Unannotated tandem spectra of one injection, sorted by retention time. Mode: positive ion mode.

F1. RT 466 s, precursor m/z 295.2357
53.0405/10,55.0561/19,57.0719/8,67.0563/39,69.0719/37,79.0565/27,81.0358/42,81.0721/39,
83.0515/16,83.0879/11,91.0568/16,93.0726/32,95.0521/26,95.0882/14,105.0728/13,107.0887/15,
109.1043/12,119.0888/9,121.1043/7,125.1000/6,133.1051/12,147.1211/7,149.1359/9,151.1156/23,
161.1368/14,179.1479/7,259.2130/8,277.2242/100

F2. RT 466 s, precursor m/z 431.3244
55.0561/11,57.0718/11,60.0464/39,69.0718/22,70.0308/10,71.0876/6,81.0723/13,83.0881/19,
88.0419/17,95.0883/18,97.1040/15,106.0530/82,116.0376/40,135.1208/8,145.0651/100,149.1009/11,
151.0438/43,163.0763/11,200.2418/8,280.2708/21,298.2823/27,326.2776/89,350.8668/7,395.3018/20,
413.3116/77

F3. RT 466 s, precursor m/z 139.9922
57.9367/18,58.0671/57,69.0719/7,70.0674/11,83.0626/25,115.0485/6,116.9754/100

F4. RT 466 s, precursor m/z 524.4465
55.0561/3,67.0563/5,69.0719/10,81.0724/17,83.0880/6,93.0725/4,95.0883/15,107.0889/4,
109.1043/10,119.0893/6,123.1206/6,137.1363/4,142.0591/4,149.1005/11,163.1154/4,165.0959/100,
167.8065/3,203.1484/3,205.1280/16,425.0512/3,425.3539/21,443.3641/24,500.9429/4

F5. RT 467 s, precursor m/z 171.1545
55.0562/21,72.0465/93,83.0879/30,89.0735/79,171.1542/100

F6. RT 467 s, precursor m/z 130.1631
57.0718/10,74.0258/3,74.0985/14,78.0010/12,86.0090/3,87.0066/76,88.1147/43,96.0121/5,
113.9671/13,130.1629/100

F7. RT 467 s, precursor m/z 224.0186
53.0405/3,56.9441/20,58.0670/15,60.0827/7,72.9393/24,74.9549/4,79.0566/29,89.9429/3,
90.9504/7,91.0569/21,93.0727/72,95.0517/5,97.9717/18,102.9508/4,105.0478/4,113.9671/100,
118.9461/5,119.0524/7,121.0683/25,131.9781/15,141.9628/62,155.9795/15,159.9738/71,165.0594/39,
177.9620/6,200.9782/14

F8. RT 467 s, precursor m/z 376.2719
95.0885/7,107.0522/3,122.0758/7,123.0842/9,135.0842/4,150.0720/19,151.0798/100,152.0878/8,
164.0880/3,173.1014/6,187.1173/9,189.0965/6,191.1124/16,330.2657/6,358.2607/12,376.2715/79

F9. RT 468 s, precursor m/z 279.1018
57.0718/15,121.0320/4,149.0278/100,173.0564/4,201.0526/20,219.0632/24,279.1013/70

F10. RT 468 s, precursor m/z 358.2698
51.0030/4,55.0562/5,57.0717/5,67.0563/8,71.0876/7,72.0690/4,79.0565/4,81.0360/4,
81.0722/7,95.0441/4,103.9608/5,125.0998/5,165.0963/18,193.1280/100,201.1419/4,203.1332/6,
246.0275/4,289.9894/6,291.2040/40

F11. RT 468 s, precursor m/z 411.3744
69.0720/8,81.0723/12,93.0726/3,95.0885/10,109.1044/4,149.1005/100

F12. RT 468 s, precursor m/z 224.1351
53.0405/3,56.9441/23,58.0671/15,60.0828/7,72.9393/26,74.9551/3,79.0566/24,90.9503/5,
91.0569/17,93.0727/80,95.0519/4,97.9716/21,103.0571/3,105.0479/4,113.9671/100,118.9464/4,
119.0527/10,121.0683/21,131.9783/20,141.9628/61,155.9793/13,156.9873/3,159.9739/68,165.0596/36,
177.9617/7,182.9910/4,200.9789/13,224.1347/100

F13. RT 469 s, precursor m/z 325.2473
55.0562/13,67.0562/7,69.0718/6,71.0878/22,81.0722/8,83.0880/5,93.0727/10,95.0882/8,
97.1041/8,99.0833/6,107.0888/7,109.1045/5,116.9757/7,121.0685/7,233.9068/10,261.9022/15,
275.2079/11,293.2198/100

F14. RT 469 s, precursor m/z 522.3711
60.0828/19,71.0750/5,86.0989/49,98.9868/3,104.1100/100,125.0035/27,184.0787/91,504.3601/7,
522.3704/32

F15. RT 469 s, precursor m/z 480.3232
55.0561/20,57.0354/8,57.0718/14,62.0621/32,67.0563/18,69.0720/25,71.0512/6,78.9816/5,
79.0569/6,81.0723/23,83.0879/21,93.0726/10,95.0883/26,97.1041/9,98.9868/7,107.0888/8,
109.1048/8,137.0999/7,149.1004/17,165.0961/45,166.1000/10,308.3026/14,339.2985/100,419.2604/7

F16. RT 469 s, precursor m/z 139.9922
55.0310/9,57.9367/20,58.0671/67,69.0721/5,70.0673/12,71.0620/5,72.0830/7,83.0629/22,
98.0864/8,116.9754/100

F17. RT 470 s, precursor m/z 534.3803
55.0561/21,57.0717/14,67.0563/80,69.0720/38,79.0565/21,81.0722/93,83.0879/21,91.0567/24,
93.0726/27,95.0883/86,97.1039/12,105.0732/11,107.0887/19,109.1044/44,119.0891/13,121.1046/26,
123.1205/24,133.1052/20,135.1208/15,147.1211/11,149.1371/16,151.1520/11,161.1372/15,163.1527/10,
165.1689/12,245.2333/75,263.2442/100,337.2831/53

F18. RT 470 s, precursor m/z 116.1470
57.0718/2,60.0464/2,70.0671/3,72.0830/2,74.0986/48,98.0994/10,100.1152/1,116.1469/100

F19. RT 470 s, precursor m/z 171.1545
55.0561/20,72.0465/84,83.0880/23,89.0735/79,171.1542/100

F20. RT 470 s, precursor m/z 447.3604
55.0562/6,57.0719/3,67.0564/6,69.0719/7,79.0566/5,81.0723/17,83.0880/3,93.0728/4,
95.0883/22,107.0886/3,109.1045/7,119.0893/4,121.0324/4,121.1046/4,123.0841/12,123.1206/5,
135.0844/10,149.1005/49,151.0799/100,163.1160/5,167.0753/14,173.1021/4,177.0965/41,189.0966/3,
191.1125/43,205.1285/20,401.3189/4,429.3475/7

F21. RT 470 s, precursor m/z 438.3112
55.0562/9,56.0513/6,57.0718/8,58.0669/5,67.0565/4,69.0718/9,70.0673/3,81.0724/6,
83.0878/4,84.0833/28,97.1042/3,98.0992/4,98.9870/6,142.0303/4,155.0151/12,266.2918/100,
284.3032/48,364.2712/8,420.2993/32,438.3108/75

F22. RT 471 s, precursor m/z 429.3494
67.0562/4,69.0720/5,81.0723/10,93.0729/4,95.0884/8,109.1045/6,121.1048/5,123.0841/3,
135.0844/5,149.1005/100,151.0798/30,177.0961/15,191.1120/17,205.1284/10,429.3455/5

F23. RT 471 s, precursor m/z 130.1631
57.0718/10,74.0259/3,74.0987/11,78.0010/6,87.0066/42,88.1147/45,96.0122/2,113.9672/8,
130.1629/100

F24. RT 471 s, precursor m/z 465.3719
55.0561/6,67.0562/6,69.0720/10,81.0722/24,93.0728/8,95.0884/13,109.1051/7,123.0839/12,
123.1206/7,131.0898/6,135.0846/20,142.9070/6,149.1005/81,150.1038/12,151.0797/100,177.0962/40,
189.1327/6,191.1124/50,205.1286/27,308.7720/6,310.1998/8,429.3498/17

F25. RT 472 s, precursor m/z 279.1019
57.0717/6,67.0563/8,81.0723/8,95.0882/5,149.0277/100,201.0521/18,219.0632/22,279.1014/64

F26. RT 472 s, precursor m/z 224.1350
56.9442/21,58.0671/14,60.0827/7,72.9393/19,79.0566/20,88.9347/3,90.9504/8,91.0568/19,
93.0726/64,95.0518/6,97.9717/19,105.0480/3,113.9670/84,114.9512/4,118.9462/3,119.0527/8,
121.0684/24,130.9701/3,131.9781/18,141.9629/48,155.9791/10,156.9876/3,159.9521/3,159.9739/60,
165.0596/46,177.9614/4,200.9783/9,224.1346/100

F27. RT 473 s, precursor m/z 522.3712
60.0827/15,71.0751/5,86.0989/46,104.1101/100,125.0036/26,184.0788/91,504.3610/7,522.3707/44

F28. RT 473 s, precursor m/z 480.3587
60.0828/16,71.0751/9,86.0989/73,98.9870/6,104.1100/92,125.0035/51,181.0314/12,184.0787/32,
240.1062/6,480.3586/100

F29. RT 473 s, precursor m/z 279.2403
55.0561/4,57.0717/7,67.0563/23,69.0720/4,71.0876/8,79.0566/4,81.0723/26,93.0726/7,
95.0884/27,99.0832/9,109.1042/5,121.0317/4,123.1203/4,149.0277/100,165.1318/3,173.0565/8,
201.0524/32,219.0634/51,261.2286/5,279.2399/25

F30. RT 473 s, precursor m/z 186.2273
57.0717/10,59.9423/5,60.9400/3,74.0984/6,94.8629/2,100.8946/2,100.9699/5,115.9575/6,
116.9551/7,116.9755/4,117.9629/6,118.9709/24,119.9786/18,121.9696/4,130.1628/17,132.9606/4,
132.9702/3,134.9661/4,141.9881/3,144.9599/3,162.9717/4,163.9698/4,186.2271/100

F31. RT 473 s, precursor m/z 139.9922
55.0310/9,57.9367/26,58.0670/78,70.0673/12,72.0828/10,82.0681/6,83.0628/28,92.9264/6,
116.9754/100,119.0527/6,124.1308/6

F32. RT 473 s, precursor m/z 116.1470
70.0673/3,72.0466/2,72.0829/3,74.0986/43,81.0723/1,98.0993/10,116.1468/100

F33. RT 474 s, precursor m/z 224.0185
56.9441/23,58.0671/20,60.0827/7,72.9392/26,74.9549/4,79.0565/21,90.9503/7,91.0569/18,
93.0726/81,95.0520/4,97.9717/22,102.9516/4,113.9671/100,118.9461/3,119.0526/9,121.0683/27,
130.9705/3,131.9781/21,132.9630/3,141.9628/57,155.9793/11,156.9872/4,159.9739/66,165.0597/39,
177.9615/7,182.9911/5,200.9784/11

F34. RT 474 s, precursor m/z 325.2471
54.0787/4,55.0197/4,55.0561/11,57.0716/6,67.0561/5,71.0876/16,79.0566/9,81.0722/9,
83.0882/6,93.0724/10,95.0518/5,95.0883/14,97.1040/8,107.0886/7,109.1044/6,125.0996/8,
145.1049/6,203.1338/6,210.8899/6,233.9075/5,261.9012/7,275.2083/8,293.2195/100,307.2338/6

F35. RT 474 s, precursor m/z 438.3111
55.0562/12,56.0513/5,57.0717/6,58.0669/7,62.0620/4,69.0719/8,70.0671/5,81.0722/6,
83.0878/7,84.0832/27,95.0883/4,97.1036/4,98.0992/4,98.9870/7,155.0148/10,266.2917/100,
284.3028/56,364.2693/11,420.2987/39,438.3100/84

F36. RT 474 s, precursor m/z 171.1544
55.0562/22,72.0465/100,83.0879/24,89.0736/81,171.1542/87

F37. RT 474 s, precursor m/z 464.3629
55.0561/3,69.0720/3,95.0882/8,122.0762/7,123.0844/10,123.1208/3,149.1004/32,150.0719/17,
151.0798/100,152.0872/7,164.0882/4,177.0953/4,191.1120/19,388.3078/8,401.3176/5,416.3388/4,
428.3387/17,446.3532/20,464.3632/32

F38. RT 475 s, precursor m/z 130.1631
57.0719/9,74.0258/4,74.0985/11,78.0011/13,86.0087/2,87.0066/64,88.1147/42,96.0120/4,
113.9671/11,130.1629/100

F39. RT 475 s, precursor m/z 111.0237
69.0469/6,70.0672/40,82.9095/5,87.0065/10,88.0068/100,93.0473/12,97.0126/57

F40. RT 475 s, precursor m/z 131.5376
69.0720/5,78.0010/4,79.0013/9,86.0989/95,87.0065/5,88.0068/100,89.1180/5,97.0124/42,
115.9675/16,116.9752/6

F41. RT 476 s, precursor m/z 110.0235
78.0011/16,87.0066/100,96.0120/4

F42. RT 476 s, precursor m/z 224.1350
53.0404/3,56.9441/17,58.0670/12,60.0827/8,72.9393/21,79.0566/23,79.0609/3,90.9503/5,
91.0569/21,93.0726/72,95.0519/4,97.9716/21,102.9509/4,105.0481/5,113.9671/89,119.0526/6,
121.0684/21,130.9701/3,131.9781/20,137.9686/4,141.9628/51,155.9790/13,159.9738/70,165.0596/38,
177.9619/8,182.9912/4,200.9780/9,224.1347/100

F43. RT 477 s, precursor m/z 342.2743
55.0560/13,67.0562/10,69.0719/11,71.0878/9,79.0564/10,81.0723/10,83.0882/6,95.0520/5,
97.1041/10,99.0832/9,107.0885/8,293.2195/100,307.2365/6

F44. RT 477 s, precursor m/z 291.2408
55.0561/19,67.0563/31,69.0720/18,79.0565/72,81.0723/39,83.0879/8,91.0569/29,93.0726/100,
95.0518/5,95.0883/28,105.0731/17,107.0887/53,109.1044/13,119.0889/14,121.1048/50,123.1202/5,
131.0892/7,133.1050/13,135.1208/57,145.1056/5,147.1211/11,149.1370/26,159.1213/5,161.1374/9,
163.1527/8,175.1530/5,259.2130/9,291.2401/67

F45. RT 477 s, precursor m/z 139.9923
55.0310/9,57.9367/29,58.0671/79,58.8896/4,69.0719/8,70.0673/11,72.0828/12,83.0629/34,
83.8714/5,116.9753/100,123.0952/10

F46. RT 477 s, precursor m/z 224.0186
56.9441/20,58.0671/14,60.0827/9,72.9392/25,79.0565/24,88.9346/3,90.9503/6,91.0569/18,
93.0726/73,95.0520/3,96.9406/5,97.9716/25,113.9671/100,114.9513/5,118.9461/4,119.0527/7,
121.0683/27,131.9782/21,137.9679/3,141.9627/49,155.9793/16,159.9519/3,159.9739/56,165.0593/31,
177.9617/8,200.9788/13

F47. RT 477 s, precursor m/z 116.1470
57.0718/1,60.0461/2,70.0673/2,72.0828/3,74.0985/47,81.0723/2,98.0993/10,116.1468/100

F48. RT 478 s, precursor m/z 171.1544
55.0561/16,72.0465/100,73.9535/3,83.0879/24,89.0735/88,100.1152/4,171.1541/87

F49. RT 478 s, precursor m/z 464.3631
55.0561/17,56.0514/7,67.0562/17,69.0718/12,70.0674/8,81.0723/17,82.0675/6,83.0879/9,
84.0833/18,95.0882/15,98.9871/7,109.1047/5,122.0762/7,123.0842/9,149.1010/29,150.0720/18,
151.0799/100,152.0898/5,164.0881/6,165.0960/14,191.1125/16,292.3082/61,300.7493/5,310.3190/48,
390.2881/5,428.3388/13,446.3148/22,446.3633/11

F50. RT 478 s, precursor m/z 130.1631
57.0718/9,74.0258/3,74.0986/11,78.0011/13,84.0833/2,86.0088/2,87.0066/50,88.1147/45,
96.0121/3,113.9671/11,130.1629/100

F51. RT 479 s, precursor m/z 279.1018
57.0717/4,67.0562/6,81.0723/8,95.0881/5,101.8875/2,109.1050/3,121.0328/2,121.1047/3,
123.1205/2,149.0277/64,173.0565/5,173.0816/2,201.0520/27,219.0634/39,279.1013/100

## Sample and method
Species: Mus musculus
Mass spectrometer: Q Exactive
Project: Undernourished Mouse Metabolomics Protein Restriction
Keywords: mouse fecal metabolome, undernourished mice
